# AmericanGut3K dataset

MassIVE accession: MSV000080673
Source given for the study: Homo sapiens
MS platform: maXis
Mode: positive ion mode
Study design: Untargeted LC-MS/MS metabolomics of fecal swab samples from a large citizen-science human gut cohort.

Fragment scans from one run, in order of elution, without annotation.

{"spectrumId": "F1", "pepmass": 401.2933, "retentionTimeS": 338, "peaks": [[80.948, 9], [115.960, 18], [116.969, 10], [133.971, 12], [302.184, 10], [304.982, 9], [358.997, 10], [367.002, 35], [377.004, 16], [401.290, 100]]}

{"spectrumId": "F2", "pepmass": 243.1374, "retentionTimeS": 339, "peaks": [[81.074, 5], [85.100, 7], [105.070, 10], [174.130, 8], [175.958, 5], [184.172, 5], [240.833, 5], [243.137, 100]]}

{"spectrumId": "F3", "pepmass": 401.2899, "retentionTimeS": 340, "peaks": [[115.961, 12], [246.185, 8], [356.996, 7], [367.005, 17], [377.000, 21], [378.004, 9], [379.009, 10], [381.130, 7], [399.272, 10], [401.286, 100]]}

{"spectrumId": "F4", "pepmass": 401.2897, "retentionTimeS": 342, "peaks": [[129.018, 6], [133.971, 6], [241.130, 11], [292.299, 10], [320.811, 8], [366.997, 15], [378.003, 13], [379.002, 6], [387.011, 9], [401.286, 100]]}

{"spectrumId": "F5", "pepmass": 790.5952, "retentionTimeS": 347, "peaks": [[89.062, 30], [117.090, 100], [151.014, 23], [188.090, 20], [257.147, 23], [373.156, 20], [645.098, 23], [687.393, 20], [770.742, 21], [773.562, 24]]}

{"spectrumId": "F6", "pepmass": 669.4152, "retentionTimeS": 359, "peaks": [[129.101, 5], [161.018, 4], [178.973, 5], [241.088, 7], [335.182, 6], [366.953, 4], [375.251, 5], [620.864, 5], [622.024, 10], [669.417, 100]]}

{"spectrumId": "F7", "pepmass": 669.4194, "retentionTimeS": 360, "peaks": [[257.851, 6], [259.116, 9], [347.179, 8], [376.997, 6], [402.102, 6], [419.234, 6], [421.254, 8], [477.012, 8], [622.016, 11], [669.416, 100]]}

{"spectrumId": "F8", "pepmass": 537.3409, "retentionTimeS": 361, "peaks": [[97.065, 6], [118.906, 12], [154.059, 6], [226.953, 9], [250.947, 6], [336.925, 5], [339.017, 8], [503.250, 6], [534.915, 5], [537.338, 100]]}

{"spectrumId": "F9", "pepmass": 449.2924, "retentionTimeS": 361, "peaks": [[125.063, 6], [139.075, 5], [157.019, 5], [169.092, 4], [251.122, 4], [265.841, 5], [346.828, 3], [447.293, 16], [449.291, 100]]}

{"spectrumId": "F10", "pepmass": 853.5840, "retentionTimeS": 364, "peaks": [[131.082, 6], [164.895, 6], [197.111, 5], [243.173, 7], [433.060, 9], [453.087, 6], [584.765, 5], [850.618, 13], [850.974, 6], [853.594, 100]]}

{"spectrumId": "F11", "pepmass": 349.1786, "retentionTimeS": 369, "peaks": [[80.950, 8], [100.914, 7], [144.002, 10], [146.057, 8], [230.117, 8], [277.081, 7], [314.050, 7], [330.858, 9], [347.166, 9], [349.180, 100]]}

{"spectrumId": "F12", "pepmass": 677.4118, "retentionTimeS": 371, "peaks": [[278.188, 9], [313.279, 5], [538.606, 6], [615.029, 6], [620.387, 7], [633.433, 5], [638.563, 4], [649.413, 5], [670.333, 6], [677.403, 100]]}

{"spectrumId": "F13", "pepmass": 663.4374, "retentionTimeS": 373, "peaks": [[222.106, 7], [235.132, 6], [308.261, 7], [339.307, 11], [538.531, 9], [622.039, 7], [626.136, 10], [660.464, 7], [661.449, 37], [663.430, 100]]}

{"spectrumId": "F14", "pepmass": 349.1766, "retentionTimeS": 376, "peaks": [[97.042, 5], [151.058, 8], [180.984, 6], [227.200, 6], [269.981, 6], [313.178, 5], [323.034, 12], [347.255, 6], [349.180, 100]]}

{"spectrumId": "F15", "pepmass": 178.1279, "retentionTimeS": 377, "peaks": [[112.982, 36], [119.048, 100], [134.929, 34], [134.955, 41], [146.934, 25], [153.930, 48]]}

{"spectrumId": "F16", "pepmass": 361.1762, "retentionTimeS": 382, "peaks": [[197.184, 9], [205.200, 7], [245.117, 9], [290.920, 7], [321.167, 12], [335.273, 7], [349.005, 9], [358.949, 11], [359.258, 8], [361.178, 100]]}

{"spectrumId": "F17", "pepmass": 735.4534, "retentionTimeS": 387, "peaks": [[87.043, 7], [219.100, 6], [477.074, 9], [502.328, 6], [517.326, 8], [610.965, 9], [631.371, 6], [636.487, 6], [721.297, 8], [735.448, 100]]}

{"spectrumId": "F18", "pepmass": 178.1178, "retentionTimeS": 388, "peaks": [[119.049, 100], [163.147, 24]]}

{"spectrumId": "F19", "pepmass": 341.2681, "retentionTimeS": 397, "peaks": [[86.058, 11], [151.943, 10], [233.954, 7], [247.112, 6], [257.078, 7], [301.142, 6], [302.861, 6], [329.231, 8], [331.214, 7], [341.264, 100]]}

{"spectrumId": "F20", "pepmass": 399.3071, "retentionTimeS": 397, "peaks": [[74.928, 13], [125.033, 8], [143.009, 10], [170.958, 8], [173.972, 11], [188.881, 11], [297.826, 9], [352.985, 10], [397.298, 15], [399.312, 100]]}

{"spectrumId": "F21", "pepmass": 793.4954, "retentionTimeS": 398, "peaks": [[226.955, 9], [315.296, 9], [340.858, 10], [739.158, 9], [747.483, 27], [748.462, 11], [770.654, 9], [789.526, 9], [791.137, 17], [793.498, 100]]}

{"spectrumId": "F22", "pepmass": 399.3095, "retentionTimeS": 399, "peaks": [[82.947, 8], [154.966, 10], [157.054, 8], [276.954, 9], [346.994, 9], [376.267, 8], [377.011, 9], [380.325, 8], [387.038, 8], [399.311, 100]]}

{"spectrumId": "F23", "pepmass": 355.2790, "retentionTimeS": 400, "peaks": [[86.103, 8], [95.017, 14], [117.076, 10], [313.283, 15], [314.302, 8], [331.296, 25], [332.328, 11], [334.313, 9], [353.235, 9], [355.279, 100]]}

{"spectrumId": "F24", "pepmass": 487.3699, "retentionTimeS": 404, "peaks": [[80.947, 79], [169.049, 100], [217.106, 66], [307.092, 93], [328.917, 62], [354.770, 62], [378.138, 72], [381.250, 66], [471.062, 76], [485.264, 66]]}

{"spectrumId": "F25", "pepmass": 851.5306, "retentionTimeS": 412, "peaks": [[203.132, 4], [218.916, 6], [311.297, 8], [431.256, 5], [519.256, 5], [805.532, 21], [806.461, 5], [827.942, 5], [847.591, 7], [851.537, 100]]}

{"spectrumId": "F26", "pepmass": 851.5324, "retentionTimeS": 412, "peaks": [[164.937, 4], [309.165, 4], [479.310, 4], [687.407, 4], [688.357, 4], [701.473, 5], [805.541, 10], [847.581, 6], [848.598, 14], [851.535, 100]]}

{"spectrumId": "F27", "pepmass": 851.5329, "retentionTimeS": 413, "peaks": [[87.043, 4], [140.070, 5], [242.291, 6], [470.023, 4], [805.535, 12], [806.516, 4], [847.234, 5], [847.586, 12], [848.571, 5], [851.535, 100]]}

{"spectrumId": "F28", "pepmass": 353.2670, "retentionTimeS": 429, "peaks": [[90.062, 9], [93.035, 8], [145.085, 9], [147.083, 18], [226.960, 11], [331.302, 56], [337.222, 9], [338.318, 7], [349.319, 10], [353.269, 100]]}

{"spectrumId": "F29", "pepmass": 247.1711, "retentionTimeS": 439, "peaks": [[95.085, 11], [124.088, 100], [125.089, 18], [189.114, 8]]}

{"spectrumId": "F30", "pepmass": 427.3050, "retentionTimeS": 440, "peaks": [[145.953, 9], [167.983, 8], [284.810, 7], [336.216, 11], [381.294, 6], [384.732, 5], [402.744, 7], [424.257, 5], [425.226, 7], [427.306, 100]]}

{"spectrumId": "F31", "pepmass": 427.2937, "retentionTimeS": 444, "peaks": [[159.822, 88], [292.846, 40], [339.042, 40], [360.988, 54], [365.176, 42], [366.152, 79], [371.152, 100], [384.752, 44], [424.902, 48], [425.325, 81]]}

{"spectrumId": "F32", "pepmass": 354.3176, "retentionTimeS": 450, "peaks": [[131.082, 10], [153.093, 10], [159.116, 10], [167.181, 8], [224.193, 7], [313.285, 7], [314.297, 13], [331.301, 100], [332.309, 16], [354.318, 37]]}

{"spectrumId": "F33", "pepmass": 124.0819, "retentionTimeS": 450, "peaks": [[83.059, 100]]}

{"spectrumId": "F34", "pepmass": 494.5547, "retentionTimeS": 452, "peaks": [[102.082, 100], [235.976, 96], [282.817, 67], [297.013, 59], [356.952, 67], [362.756, 63], [431.730, 67], [457.353, 63], [492.656, 82]]}

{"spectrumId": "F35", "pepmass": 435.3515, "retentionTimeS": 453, "peaks": [[98.985, 100], [111.080, 5], [116.993, 12], [149.023, 5], [169.198, 6], [185.115, 5], [360.207, 5]]}

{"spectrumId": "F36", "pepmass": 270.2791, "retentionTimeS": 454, "peaks": [[254.251, 6], [270.278, 100]]}

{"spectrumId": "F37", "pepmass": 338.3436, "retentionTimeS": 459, "peaks": [[74.918, 12], [83.086, 16], [111.079, 8], [139.111, 7], [170.146, 6], [191.108, 11], [209.190, 7], [212.177, 8], [321.318, 16], [338.344, 100]]}

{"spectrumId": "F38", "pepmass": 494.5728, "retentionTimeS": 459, "peaks": [[98.984, 100], [117.094, 39], [151.037, 35], [153.005, 30], [267.181, 27], [270.314, 31], [282.295, 21], [355.240, 25], [435.361, 26], [452.723, 20]]}

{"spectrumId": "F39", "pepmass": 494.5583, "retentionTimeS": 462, "peaks": [[75.024, 26], [85.102, 28], [98.984, 100], [155.031, 18], [223.112, 26], [240.202, 28], [271.989, 28], [435.345, 22], [457.337, 22], [491.454, 21]]}

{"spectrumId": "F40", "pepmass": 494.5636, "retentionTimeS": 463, "peaks": [[85.101, 6], [95.083, 5], [98.987, 6], [158.127, 7], [218.891, 5], [270.322, 10], [277.097, 5], [464.959, 9], [492.499, 9], [494.564, 100]]}

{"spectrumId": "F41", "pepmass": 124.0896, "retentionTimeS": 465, "peaks": [[100.946, 5], [124.089, 100]]}

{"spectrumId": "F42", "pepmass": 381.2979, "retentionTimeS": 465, "peaks": [[147.081, 8], [149.131, 6], [184.075, 7], [210.997, 10], [227.186, 8], [261.260, 7], [303.222, 7], [338.340, 27], [379.171, 7], [381.295, 100]]}

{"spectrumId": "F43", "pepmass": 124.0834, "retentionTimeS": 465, "peaks": [[123.162, 7], [123.915, 7], [124.041, 22], [124.085, 100], [124.145, 6]]}

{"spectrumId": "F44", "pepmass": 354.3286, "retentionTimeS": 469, "peaks": [[77.008, 27], [95.008, 11], [113.073, 11], [115.055, 11], [195.216, 12], [313.290, 50], [315.297, 11], [331.305, 100], [332.305, 32], [350.311, 15]]}

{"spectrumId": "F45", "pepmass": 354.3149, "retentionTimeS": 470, "peaks": [[75.025, 11], [77.004, 13], [119.054, 12], [200.899, 11], [227.181, 12], [313.289, 31], [314.297, 11], [331.304, 100], [332.308, 16], [354.317, 60]]}

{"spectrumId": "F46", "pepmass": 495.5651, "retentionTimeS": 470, "peaks": [[171.015, 10], [178.112, 9], [184.886, 8], [293.224, 8], [311.162, 9], [437.330, 8], [447.368, 9], [457.359, 8], [492.545, 16], [495.568, 100]]}

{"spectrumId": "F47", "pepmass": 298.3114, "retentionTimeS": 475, "peaks": [[89.060, 6], [111.116, 7], [136.122, 5], [226.210, 6], [256.261, 5], [267.118, 9], [279.235, 6], [281.252, 5], [296.327, 8], [298.313, 100]]}

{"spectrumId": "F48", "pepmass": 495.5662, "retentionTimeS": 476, "peaks": [[85.100, 17], [98.984, 15], [153.002, 19], [159.065, 14], [205.067, 14], [238.228, 12], [283.165, 13], [284.810, 17], [464.667, 18], [495.567, 100]]}

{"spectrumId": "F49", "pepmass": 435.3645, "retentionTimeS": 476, "peaks": [[98.983, 100], [116.995, 27], [135.003, 4], [149.144, 6], [267.178, 4], [433.297, 5]]}

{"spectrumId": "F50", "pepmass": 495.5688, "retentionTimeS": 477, "peaks": [[98.982, 31], [137.007, 7], [163.103, 7], [177.979, 8], [204.948, 9], [425.814, 18], [453.318, 7], [465.845, 9], [493.560, 8], [495.571, 100]]}

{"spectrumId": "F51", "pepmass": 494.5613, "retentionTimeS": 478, "peaks": [[95.087, 7], [98.984, 11], [109.099, 9], [177.112, 5], [230.218, 4], [275.151, 4], [277.124, 4], [420.240, 6], [491.258, 6], [494.563, 100]]}

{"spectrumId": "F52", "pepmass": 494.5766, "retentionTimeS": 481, "peaks": [[98.983, 88], [116.992, 58], [170.036, 46], [195.082, 52], [205.796, 50], [268.171, 52], [270.313, 100], [283.134, 44], [283.174, 54], [317.914, 79]]}

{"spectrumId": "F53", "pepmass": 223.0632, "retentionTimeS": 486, "peaks": [[120.958, 32], [124.088, 45], [133.086, 50], [143.972, 30], [191.004, 42], [200.968, 75], [207.033, 65], [209.011, 42], [210.017, 36], [223.061, 100]]}

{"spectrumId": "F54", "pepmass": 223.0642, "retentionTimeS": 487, "peaks": [[156.987, 27], [159.945, 16], [164.990, 19], [177.955, 17], [191.001, 26], [208.036, 17], [209.013, 67], [210.017, 26], [212.976, 19], [223.067, 100]]}

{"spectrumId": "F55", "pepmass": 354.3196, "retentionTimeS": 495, "peaks": [[75.026, 13], [77.005, 8], [131.093, 8], [135.083, 9], [313.294, 9], [314.293, 9], [331.302, 100], [332.305, 18], [333.309, 11], [354.320, 44]]}

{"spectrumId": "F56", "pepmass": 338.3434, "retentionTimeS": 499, "peaks": [[95.083, 15], [97.068, 9], [97.104, 9], [103.042, 10], [125.094, 30], [191.179, 11], [247.244, 12], [321.315, 17], [322.316, 11], [338.344, 100]]}

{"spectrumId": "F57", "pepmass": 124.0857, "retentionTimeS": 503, "peaks": [[83.062, 14], [124.087, 100]]}

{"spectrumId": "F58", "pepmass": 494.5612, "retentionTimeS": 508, "peaks": [[98.985, 6], [187.134, 2], [268.298, 3], [295.156, 2], [347.952, 3], [364.361, 2], [433.347, 3], [440.907, 3], [489.963, 2], [494.566, 100]]}

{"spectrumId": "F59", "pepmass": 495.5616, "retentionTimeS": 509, "peaks": [[98.983, 91], [183.215, 74], [202.056, 100], [249.136, 67], [341.811, 77], [405.830, 98], [457.343, 93], [486.832, 72], [493.539, 84], [494.001, 95]]}

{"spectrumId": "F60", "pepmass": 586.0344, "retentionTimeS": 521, "peaks": [[175.137, 60], [233.176, 55], [266.996, 37], [274.915, 37], [359.007, 36], [525.411, 40], [551.515, 49], [558.013, 100], [582.890, 51], [583.380, 42]]}
